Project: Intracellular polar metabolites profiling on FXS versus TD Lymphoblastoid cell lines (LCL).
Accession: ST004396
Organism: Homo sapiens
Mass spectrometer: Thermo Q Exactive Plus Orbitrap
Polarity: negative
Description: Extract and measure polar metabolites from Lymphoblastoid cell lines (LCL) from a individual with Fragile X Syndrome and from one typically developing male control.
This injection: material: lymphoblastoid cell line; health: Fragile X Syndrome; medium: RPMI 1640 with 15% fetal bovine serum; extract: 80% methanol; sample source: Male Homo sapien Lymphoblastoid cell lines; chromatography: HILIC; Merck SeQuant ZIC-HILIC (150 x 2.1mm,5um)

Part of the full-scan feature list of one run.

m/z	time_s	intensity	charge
270.117	130	5.1e4	-
255.124	130	1.4e5	1
227.176	130	1.3e5	-
345.228	130	1.1e5	1
273.135	130	1.0e5	1
270.208	130	6.7e4	-
584.358	130	5.2e4	-
317.161	130	4.8e4	-
404.193	130	4.0e4	-
192.048	131	2.9e5	-
329.234	131	2.6e5	1
287.223	131	2.5e5	1
221.094	131	2.1e5	-
201.113	131	1.4e5	-
315.175	131	1.1e5	-
156.115	131	9.9e4	-
289.102	131	8.8e4	1
822.583	131	8.8e4	-
135.065	131	7.9e4	-
197.118	131	6.8e4	-
84.027	131	6.8e4	-
270.026	131	6.0e4	-
167.057	131	5.6e4	-
127.039	131	5.5e4	-
333.092	131	2.8e5	1
223.110	131	2.5e5	1
155.070	132	1.9e5	-
227.129	132	1.4e5	-
744.556	132	1.3e5	-
202.054	132	8.4e4	-
301.202	132	8.3e4	1
209.045	132	8.0e4	-
282.021	132	5.7e4	-
229.144	132	5.3e4	-
556.326	132	4.8e4	-
256.192	132	4.3e4	-
482.255	133	6.9e4	-
182.009	134	2.3e5	-
119.049	134	1.6e5	-
221.118	134	8.0e4	-
271.119	134	7.3e4	-
223.097	134	6.9e4	-
258.029	134	5.3e4	-
124.039	134	4.6e4	-
95.979	134	4.2e4	-
253.108	134	4.0e4	-
225.113	134	6.6e4	-
99.044	135	3.9e5	-
178.026	135	1.9e5	-
241.108	135	1.8e5	1
331.249	135	1.5e5	-
158.046	135	1.1e5	-
185.118	135	1.1e5	-
113.060	135	1.0e5	-
287.198	135	9.4e4	-
159.030	135	8.4e4	-
164.082	135	8.2e4	-
162.078	135	8.2e4	-
174.078	135	8.1e4	-
188.057	135	8.0e4	-
139.075	135	7.5e4	-
196.062	135	7.5e4	-
158.071	135	7.5e4	-
119.060	135	7.4e4	-
209.118	135	7.0e4	-
204.088	135	7.0e4	-
199.073	135	6.8e4	-
110.043	135	6.8e4	-
169.051	135	6.4e4	-
153.030	135	6.3e4	-
89.013	135	6.2e4	-
147.030	135	6.2e4	-
200.057	135	6.1e4	-
158.035	135	5.8e4	-
203.057	135	5.5e4	-
742.540	135	5.3e4	-
205.073	135	5.1e4	-
176.082	135	4.9e4	-
193.123	135	4.9e4	-
126.018	135	4.8e4	-
273.098	135	4.8e4	-
188.093	135	4.6e4	-
90.026	135	4.5e4	-
253.084	135	3.8e4	-
323.107	136	6.4e4	-
229.134	136	6.1e4	-
343.132	136	5.4e4	-
343.213	137	2.8e5	1
187.006	137	2.0e5	-
163.076	137	1.8e5	-
225.089	137	1.3e5	-
226.994	137	1.2e5	-
229.108	137	1.2e5	-
167.038	137	9.1e4	-
473.073	137	9.0e4	-
212.094	137	8.8e4	-
123.901	137	8.3e4	-
200.986	137	7.6e4	-
174.066	137	6.6e4	-
156.056	137	6.5e4	-
849.607	137	5.5e4	-
224.094	137	5.5e4	-
195.066	137	4.9e4	-
252.101	137	4.4e4	-
251.105	137	4.3e4	-
303.109	137	4.1e4	-
230.068	137	4.1e4	-
465.145	137	7.3e4	1
167.070	138	7.9e4	-
448.307	138	6.0e4	-
226.181	138	5.8e4	-
151.062	138	4.8e4	-
201.149	138	3.8e4	-
431.135	138	3.8e4	-
227.048	138	7.5e4	-
258.171	138	5.4e4	-
420.178	138	4.4e4	-
159.084	140	5.9e4	-
239.092	140	4.3e4	-
281.103	140	4.2e4	-
391.286	140	1.3e5	1
415.140	141	2.1e5	1
142.099	141	1.2e5	-
173.117	141	9.2e4	-
209.081	141	8.7e4	-
159.102	141	6.9e4	-
151.039	141	5.6e4	-
418.042	141	5.4e4	-
127.039	141	5.0e4	-
335.223	141	4.0e4	-
285.207	141	1.7e5	1
514.285	141	3.8e4	-
182.048	143	2.1e5	-
237.089	143	7.2e4	-
181.017	143	5.2e4	-
255.087	143	3.9e4	-
373.151	143	4.0e5	1
357.156	143	8.2e4	-
185.027	144	3.8e5	-
207.012	144	3.4e5	-
127.075	144	2.2e5	-
333.092	144	2.1e5	1
187.133	144	2.0e5	-
229.072	144	1.0e5	-
151.075	144	1.0e5	-
359.208	144	8.4e4	-
125.096	144	5.0e4	-
127.014	144	4.7e4	-
261.098	144	4.0e4	-
231.087	144	1.1e5	-
431.229	144	8.8e4	-
239.105	144	5.7e4	-
301.121	145	3.3e5	1
197.048	145	2.9e5	-
583.268	145	2.5e5	1
215.092	145	2.1e5	-
199.097	145	1.9e5	-
166.014	145	1.9e5	-
218.049	145	1.6e5	-
213.076	145	1.5e5	-
271.192	145	1.5e5	1
169.086	145	1.4e5	-
183.102	145	1.3e5	-
145.086	145	1.2e5	-
197.081	145	1.0e5	-
303.218	145	9.8e4	-
195.033	145	7.8e4	-
387.166	145	5.6e4	-
133.065	145	4.8e4	-
217.108	145	4.6e4	-
287.114	145	3.8e4	-
329.198	145	3.7e4	-
315.182	146	2.8e5	1
602.266	146	1.7e5	-
227.092	146	1.3e5	-
273.128	146	1.0e5	-
357.192	146	1.0e5	1
371.171	146	8.4e4	-
381.117	146	7.9e4	-
595.276	146	6.3e4	-
417.213	146	6.3e4	-
601.324	146	6.0e4	-
358.150	146	6.0e4	-
257.103	146	6.0e4	-
535.266	146	5.9e4	1
243.087	146	5.9e4	-
289.130	146	5.8e4	-
300.158	146	5.6e4	-
245.139	146	5.2e4	-
277.613	146	4.8e4	2
256.155	146	4.5e4	-
331.177	146	4.3e4	-
275.150	146	4.1e4	-
363.105	146	3.9e4	-
347.135	146	3.8e4	-
185.081	147	3.9e5	-
313.130	147	3.5e5	1
187.097	147	3.1e5	-
202.108	147	2.8e5	-
178.026	147	2.5e5	-
319.116	147	2.0e5	1
262.579	147	1.7e5	2
182.961	147	1.7e5	-
360.130	147	1.6e5	1
323.107	147	1.5e5	1
267.051	147	1.4e5	-
214.144	147	1.4e5	-
207.029	147	1.3e5	-
236.092	147	1.3e5	-
237.077	147	1.2e5	-
245.103	147	1.1e5	-
299.186	147	9.8e4	-
232.024	147	9.4e4	-
289.120	147	9.3e4	-
154.063	147	8.4e4	-
289.093	147	8.2e4	-
243.124	147	6.9e4	-
181.086	147	6.8e4	-
254.698	147	6.7e4	-
153.055	147	6.2e4	-
97.003	147	5.9e4	-
97.065	147	5.5e4	-
259.119	147	5.5e4	-
347.244	147	5.2e4	-
508.222	147	4.9e4	-
189.041	147	4.7e4	-
317.197	147	4.7e4	-
379.071	147	4.5e4	-
554.218	147	4.3e4	-
349.106	147	4.3e4	-
329.124	147	4.2e4	-
309.102	147	4.1e4	-
247.083	147	4.1e4	-
141.066	147	3.9e4	-
397.060	147	3.8e4	-
323.131	147	3.8e4	-
283.119	147	4.0e5	1
257.176	147	1.5e5	1
524.208	147	1.4e5	-
261.134	147	9.8e4	-
311.114	147	8.2e4	-
345.156	147	7.9e4	-
619.257	147	7.0e4	-
301.165	147	6.6e4	-
287.187	147	4.8e4	-
112.984	148	2.9e5	-
146.024	148	1.4e5	-
199.006	148	1.3e5	-
199.061	148	1.1e5	-
163.039	148	1.1e5	-
135.055	148	9.3e4	-
184.958	148	6.6e4	-
105.935	148	5.0e4	-
215.959	148	4.5e4	-
90.026	148	4.4e4	-
335.091	149	4.1e4	-
136.862	150	8.0e4	-
605.242	150	7.4e4	1
120.995	150	7.1e4	-
542.218	150	5.0e4	1
170.081	150	4.0e4	-
299.114	150	2.3e5	-
196.010	151	1.2e5	-
205.072	151	6.8e4	-
164.034	151	6.0e4	-
142.040	151	5.7e4	-
137.023	151	4.6e4	-
172.991	153	2.3e5	-
201.077	153	1.9e5	-
203.001	153	5.7e4	-
219.088	153	4.7e4	-
193.123	153	3.7e4	-
211.061	154	1.2e5	-
134.006	154	9.9e4	-
215.056	154	6.6e4	-
165.018	154	5.5e4	-
243.160	154	5.2e4	-
133.065	154	3.7e4	-
211.073	155	6.8e4	-
230.104	155	5.7e4	-
141.029	155	5.0e4	-
223.073	155	4.4e4	-
180.033	157	1.7e5	-
125.060	157	6.5e4	-
90.970	157	5.3e4	-
185.111	157	4.5e4	-
187.061	158	2.0e5	-
131.070	158	2.0e5	-
203.093	158	1.3e5	-
135.067	158	9.7e4	-
196.062	158	8.6e4	-
135.039	158	8.1e4	-
174.066	158	7.8e4	-
243.100	158	6.9e4	-
159.030	158	6.8e4	-
158.035	158	6.7e4	-
176.082	158	6.4e4	-
169.051	158	6.0e4	-
148.062	158	5.6e4	-
199.073	158	5.4e4	-
230.068	158	5.0e4	-
176.057	158	4.9e4	-
180.041	158	4.8e4	-
257.116	158	3.8e4	-
179.011	160	7.9e4	-
136.990	160	4.5e4	-
125.023	160	4.3e4	-
193.069	161	1.7e5	-
138.019	161	7.9e4	-
117.927	161	6.5e4	-
111.044	163	6.9e4	-
91.021	164	3.1e5	-
105.988	164	5.8e4	-
133.065	164	4.1e4	-
156.110	164	3.7e4	-
155.045	166	5.5e4	-
93.000	166	4.8e4	-
141.029	166	4.7e4	-
90.026	166	4.3e4	-
126.904	167	4.6e4	-
80.964	168	3.0e5	-
146.060	168	5.8e4	-
130.050	170	4.5e4	-
172.070	170	4.2e4	-
220.036	173	4.9e4	-
144.974	173	4.1e4	-
210.048	174	6.3e4	-
84.019	174	5.9e4	-
188.093	174	5.8e4	-
124.039	174	5.8e4	-
188.986	174	5.3e4	-
92.032	174	5.2e4	-
139.006	174	5.1e4	-
96.976	174	4.8e4	-
141.055	174	4.3e4	-
83.012	174	3.8e4	-
94.003	176	2.1e5	-
72.992	176	6.5e4	-
213.015	176	4.4e4	-
209.045	177	3.7e5	-
108.038	177	1.3e5	-
159.030	177	8.0e4	-
200.057	177	7.8e4	-
115.014	177	7.4e4	-
185.046	177	5.4e4	-
252.100	177	4.6e4	-
122.071	177	4.4e4	-
94.040	177	4.4e4	-
218.068	177	4.3e4	-
149.054	177	4.0e4	-
218.104	177	4.0e4	-
139.014	177	3.9e4	-
108.032	177	3.8e4	-
226.073	177	5.5e4	-
192.990	179	1.9e5	-
191.057	179	1.9e5	-
76.003	179	1.6e5	-
213.089	179	1.6e5	-
158.046	179	1.2e5	-
100.998	179	9.7e4	-
117.020	179	8.9e4	-
174.078	179	7.8e4	-
156.056	179	7.5e4	-
147.030	179	7.4e4	-
151.061	179	5.8e4	-
169.051	179	5.4e4	-
123.030	179	5.3e4	-
180.077	179	5.2e4	-
201.089	179	4.8e4	-
154.061	179	4.7e4	-
168.041	179	4.2e4	-
226.109	179	4.0e4	-
178.050	182	2.0e5	-
137.096	182	4.2e4	-
192.049	183	9.0e4	-
158.081	183	6.2e4	-
97.065	184	4.8e4	-
141.055	186	3.9e4	-
353.049	187	2.1e5	1
133.086	189	4.4e4	-
138.066	190	2.1e5	-
104.024	190	7.6e4	-
137.046	190	5.1e4	-
79.956	190	4.6e4	-
154.061	190	4.5e4	-
148.043	190	4.1e4	-
213.015	190	3.7e4	-
121.040	192	3.6e5	-
153.030	192	7.4e4	-
141.066	192	5.6e4	-
180.077	192	4.8e4	-
168.041	192	4.8e4	-
132.029	192	4.7e4	-
111.008	192	4.6e4	-
92.032	192	4.2e4	-
139.014	192	4.1e4	-
201.089	192	3.9e4	-
118.003	192	3.8e4	-
74.023	193	2.4e5	-
176.082	193	5.1e4	-
